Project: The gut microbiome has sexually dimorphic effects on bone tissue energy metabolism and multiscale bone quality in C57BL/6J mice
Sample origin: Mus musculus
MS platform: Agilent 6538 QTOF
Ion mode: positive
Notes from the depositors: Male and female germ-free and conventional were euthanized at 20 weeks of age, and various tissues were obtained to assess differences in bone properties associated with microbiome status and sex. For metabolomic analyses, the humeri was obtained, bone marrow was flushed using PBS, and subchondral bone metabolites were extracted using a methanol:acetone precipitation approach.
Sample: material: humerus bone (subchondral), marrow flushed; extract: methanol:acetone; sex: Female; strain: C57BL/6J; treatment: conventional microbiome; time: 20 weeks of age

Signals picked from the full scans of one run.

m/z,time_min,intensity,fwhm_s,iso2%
174.143,20.62,2.6e3,65,-
112.987,20.62,2.0e3,40,-
110.056,20.62,1.8e3,10,-
116.992,20.64,1.8e3,18,-
116.928,20.66,6.4e3,198,-
120.968,20.66,6.1e3,38,-
282.856,20.66,1.8e3,18,-
200.901,20.69,1.7e3,8,-
191.938,20.69,1.6e3,11,-
141.953,20.71,7.3e3,45,-
138.101,20.71,2.4e3,18,-
301.134,20.71,2.1e3,35,-
162.912,20.71,1.9e3,23,-
295.188,20.71,1.7e3,7,-
162.894,20.73,2.6e3,41,-
110.067,20.73,1.3e3,10,-
164.925,20.75,1.2e3,18,-
231.905,20.78,2.5e3,37,-
144.990,20.78,1.7e3,12,-
126.965,20.80,2.2e3,10,-
204.889,20.80,1.8e3,18,-
194.879,20.82,1.8e3,18,-
124.986,20.82,1.6e3,29,-
198.905,20.85,1.6e3,29,-
120.922,20.85,1.6e3,10,-
128.948,20.87,2.2e3,23,-
126.997,20.89,1.8e3,15,-
99.998,20.89,1.8e3,35,-
301.140,20.89,1.8e3,8,-
176.926,20.91,3.4e3,161,-
161.977,20.94,4.0e3,101,-
102.951,20.94,2.9e3,10,-
254.838,20.94,1.7e3,27,-
201.883,20.94,1.3e3,15,-
105.940,20.96,2.4e3,53,-
195.909,20.96,1.8e3,23,-
256.885,20.96,1.4e3,18,-
318.871,20.96,1.4e3,11,-
246.857,20.96,1.3e3,14,-
106.047,20.96,1.2e3,16,-
244.910,20.98,2.3e3,11,-
146.897,21.00,2.2e3,25,-
301.134,21.00,1.8e3,79,-
124.012,21.00,1.8e3,8,-
217.097,21.03,4.4e3,30,-
285.271,21.03,2.5e3,27,-
120.949,21.03,2.1e3,7,-
116.992,21.03,2.0e3,22,-
195.904,21.03,1.9e3,20,-
215.119,21.03,1.6e3,20,-
134.988,21.03,1.5e3,26,-
155.900,21.05,2.5e3,48,-
125.091,21.05,2.3e3,19,-
138.932,21.05,1.8e3,54,-
150.929,21.05,1.4e3,10,-
114.951,21.07,3.8e3,19,-
150.912,21.07,1.9e3,10,-
246.906,21.07,1.9e3,23,-
180.904,21.07,1.6e3,23,-
250.878,21.10,2.1e3,22,-
296.882,21.10,1.3e3,11,-
353.263,21.12,2.9e3,174,-
240.953,21.12,1.8e3,25,-
132.099,21.14,1.4e3,12,-
112.987,21.16,1.4e3,22,-
136.057,21.19,4.0e3,294,-
143.995,21.19,2.0e3,33,-
228.975,21.19,1.8e3,20,-
149.042,21.21,1.7e3,5,-
297.164,21.21,1.7e3,31,-
305.154,21.21,1.1e3,8,-
114.985,21.23,1.7e3,14,-
239.234,21.25,1.1e3,31,-
257.242,21.28,4.3e3,474,-
220.927,21.28,1.6e3,11,-
295.188,21.30,2.1e3,37,-
243.882,21.30,1.5e3,10,-
323.221,21.30,1.4e3,23,-
1259.942,21.30,1.3e3,11,-
425.210,21.32,1.5e3,44,-
132.063,21.32,1.3e3,49,-
1521.954,21.32,1.3e3,37,-
413.261,21.34,3.0e3,162,-
256.885,21.34,1.4e3,34,-
114.088,21.37,1.6e3,18,-
115.975,21.37,1.3e3,12,-
260.858,21.37,1.1e3,8,-
205.905,21.39,1.3e3,15,-
193.923,21.41,2.4e3,16,-
120.078,21.41,1.0e3,20,-
414.259,21.41,9.5e2,7,-
393.295,21.41,8.0e2,10,-
111.943,21.44,1.5e3,18,-
259.108,21.44,1.2e3,26,-
138.097,21.46,4.8e3,8,-
146.897,21.46,1.6e3,11,-
237.869,21.46,1.4e3,22,-
278.869,21.46,1.2e3,20,-
256.896,21.48,1.5e3,10,-
174.148,21.50,3.0e3,10,-
137.102,21.50,2.3e3,22,-
102.951,21.50,1.8e3,29,-
141.957,21.50,1.3e3,10,-
369.345,21.50,1.2e3,10,-
214.910,21.53,2.2e3,10,-
250.174,21.53,1.3e3,12,-
126.062,21.53,1.2e3,16,-
172.093,21.53,1.1e3,12,-
258.247,21.53,1.0e3,16,-
105.068,21.55,9.4e2,12,-
128.069,21.57,8.5e2,10,-
114.955,21.59,1.6e3,11,-
305.154,21.59,1.4e3,10,-
108.957,21.59,1.1e3,14,-
260.858,21.59,9.7e2,11,-
243.888,21.62,2.2e3,31,-
144.062,21.64,1.4e3,11,-
288.918,21.64,9.7e2,7,-
134.887,21.64,8.8e2,8,-
226.173,21.64,8.6e2,16,-
110.056,21.64,8.2e2,8,-
301.846,21.66,1.3e3,10,-
385.834,21.66,1.1e3,8,-
470.805,21.66,8.5e2,8,-
115.960,21.71,1.3e3,16,-
262.918,21.71,1.1e3,18,-
306.876,21.71,1.1e3,10,-
250.174,21.71,9.9e2,10,-
245.127,21.73,1.6e3,29,-
113.939,21.73,8.8e2,8,-
111.940,21.75,1.8e3,12,-
319.219,21.75,1.2e3,8,-
328.860,21.78,1.9e3,25,-
121.086,21.78,1.1e3,10,-
454.839,21.78,1.0e3,10,-
132.099,21.80,1.8e3,33,-
172.093,21.80,1.3e3,12,-
297.158,21.82,1.4e3,11,-
790.547,21.82,1.1e3,11,-
381.291,21.84,1.6e3,46,-
267.113,21.84,1.5e3,37,-
269.129,21.84,1.5e3,22,-
144.062,21.84,1.2e3,8,-
285.276,21.87,1.3e3,11,-
476.816,21.87,1.2e3,10,-
305.148,21.89,2.1e3,10,-
307.864,21.89,1.6e3,11,-
454.832,21.89,1.3e3,8,-
369.860,21.89,1.3e3,37,-
106.062,21.89,1.1e3,11,-
142.945,21.91,6.7e3,29,-
671.563,21.91,1.6e3,7,-
695.567,21.91,1.5e3,16,-
369.345,21.94,1.2e3,14,-
173.076,21.94,1.1e3,38,-
121.086,21.96,1.6e3,7,-
284.883,21.98,2.0e3,33,-
450.798,21.98,1.3e3,11,-
222.885,22.00,2.0e3,19,-
306.864,22.00,1.6e3,20,-
366.816,22.00,1.2e3,10,-
249.904,22.03,4.4e3,23,-
562.789,22.03,1.8e3,8,-
392.833,22.03,1.8e3,11,-
362.897,22.03,1.7e3,18,-
477.811,22.03,1.5e3,11,-
647.768,22.03,1.4e3,11,-
535.771,22.03,1.1e3,11,-
708.726,22.03,8.4e2,7,-
334.879,22.05,5.4e3,19,-
335.872,22.05,3.8e3,16,-
419.855,22.05,2.5e3,14,-
505.829,22.05,2.2e3,10,-
504.836,22.05,1.6e3,22,-
337.870,22.05,1.3e3,7,-
244.866,22.05,1.3e3,20,-
621.746,22.05,1.2e3,12,-
420.853,22.07,2.5e3,14,-
307.858,22.07,2.5e3,10,-
310.855,22.07,2.5e3,16,-
362.890,22.07,2.3e3,10,-
283.833,22.07,1.8e3,22,-
277.917,22.09,2.8e3,18,-
705.573,22.09,2.0e3,20,-
563.787,22.09,1.8e3,8,-
124.936,22.09,1.3e3,22,-
250.900,22.12,4.0e3,16,-
308.853,22.12,3.6e3,18,-
192.941,22.12,3.6e3,18,-
223.878,22.12,3.2e3,19,-
186.907,22.12,2.8e3,59,-
281.839,22.12,2.1e3,19,-
393.833,22.12,2.1e3,16,-
297.164,22.12,1.4e3,14,-
161.101,22.14,3.5e3,16,-
124.687,22.14,1.4e3,11,-
158.070,22.16,2.6e3,12,-
148.089,22.16,2.4e3,22,-
167.147,22.16,1.9e3,11,-
174.143,22.18,4.0e3,33,-
